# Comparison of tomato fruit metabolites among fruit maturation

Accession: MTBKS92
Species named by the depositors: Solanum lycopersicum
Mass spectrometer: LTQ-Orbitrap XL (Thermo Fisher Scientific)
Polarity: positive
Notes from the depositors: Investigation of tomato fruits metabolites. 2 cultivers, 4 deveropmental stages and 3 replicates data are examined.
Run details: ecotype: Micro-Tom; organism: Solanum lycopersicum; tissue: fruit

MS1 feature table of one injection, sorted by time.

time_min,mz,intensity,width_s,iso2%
7.72,102.091,1.4e6,13,-
7.78,401.114,5.4e5,18,4
7.87,416.239,9.5e5,24,-
7.90,102.091,1.3e6,9,-
7.90,631.198,4.6e5,13,6
8.05,102.091,1.4e6,13,-
8.08,390.176,4.0e5,17,-
8.20,346.150,1.7e6,18,1
8.20,323.160,4.6e5,16,-
8.26,102.091,1.6e6,11,-
8.26,362.145,7.0e5,18,-
8.38,372.213,6.6e5,14,-
8.41,102.091,1.3e6,11,-
8.50,266.162,1.4e6,14,-
8.50,531.318,5.8e5,14,4
8.53,102.091,1.3e6,7,-
8.65,464.176,9.7e5,14,3
8.74,121.122,5.0e5,24,-
8.77,450.197,1.9e6,15,2
8.77,362.145,8.4e5,17,-
8.89,342.176,3.9e5,13,-
8.98,462.233,1.5e6,15,2
8.98,445.207,8.6e5,15,-
8.98,265.143,8.3e5,15,-
8.98,427.196,6.1e5,15,-
9.04,102.091,1.1e6,12,-
9.13,121.122,5.2e5,20,-
9.15,102.091,1.4e6,11,-
9.15,335.134,4.2e5,15,-
9.22,344.134,7.7e6,16,1
9.22,102.091,1.1e6,13,-
9.25,293.150,2.9e6,14,1
9.39,480.171,2.7e6,14,3
9.48,102.091,1.3e6,25,-
9.48,121.122,4.5e5,37,-
9.58,102.091,1.2e6,7,-
9.78,265.155,6.4e6,15,1
9.92,376.160,1.2e6,14,1
10.05,102.091,1.5e6,25,-
10.05,165.055,4.7e5,17,-
10.05,327.107,4.2e5,15,-
10.11,984.356,5.2e5,10,14
10.18,163.039,5.2e5,8,-
10.23,163.039,1.8e6,5,-
10.23,822.303,5.3e5,10,11
10.39,209.117,1.7e6,19,1
10.41,406.207,2.4e6,19,1
10.46,355.102,3.0e7,18,1
10.46,163.039,5.7e6,18,1
10.46,372.129,3.5e6,17,1
10.48,726.224,1.8e6,14,8
10.55,102.091,1.3e6,10,-
10.57,420.186,4.1e6,13,1
10.65,102.091,1.1e6,9,-
10.67,438.233,6.0e5,13,-
10.70,323.160,2.1e6,12,1
10.78,436.181,7.1e5,14,-
10.81,295.165,3.8e5,12,5
10.84,370.171,9.4e5,13,-
10.87,335.134,5.3e5,16,-
10.87,353.144,3.9e5,15,-
10.90,406.207,4.3e5,13,-
10.99,354.176,1.6e6,13,2
11.09,102.091,1.5e6,17,-
11.15,404.155,5.8e5,14,-
11.15,225.076,4.2e5,14,-
11.25,102.091,1.2e6,8,-
11.31,464.212,5.8e5,12,-
11.35,102.091,1.3e6,10,-
11.40,168.654,2.4e6,6,-
11.40,445.182,5.3e5,13,-
11.42,177.167,4.9e6,7,-
11.42,151.112,6.3e5,7,-
11.46,353.327,3.4e6,12,2
11.46,203.223,1.0e6,14,-
11.46,160.141,7.2e5,10,-
11.48,177.167,5.1e6,11,-
11.48,195.065,1.1e6,14,-
11.48,357.118,4.6e5,14,-
11.50,168.654,2.8e6,10,-
11.58,102.091,1.2e6,4,-
11.68,387.201,1.2e6,16,1
11.68,178.175,6.9e5,15,-
11.68,207.138,5.5e5,13,-
11.68,355.102,5.3e5,15,-
11.68,372.129,4.0e5,15,-
11.71,400.218,1.3e6,12,-
11.74,102.091,1.1e6,8,-
11.74,227.128,1.0e6,15,-
11.76,406.207,1.7e6,23,1
11.91,102.091,1.1e6,10,-
11.94,225.149,4.9e5,14,-
11.94,404.228,4.8e5,12,-
12.09,102.091,1.4e6,14,-
12.09,177.167,6.5e5,18,-
12.12,444.165,6.2e5,13,-
12.12,462.176,4.8e5,11,-
12.18,102.091,1.2e6,7,-
12.18,225.076,4.9e5,13,-
12.21,773.214,7.9e5,11,9
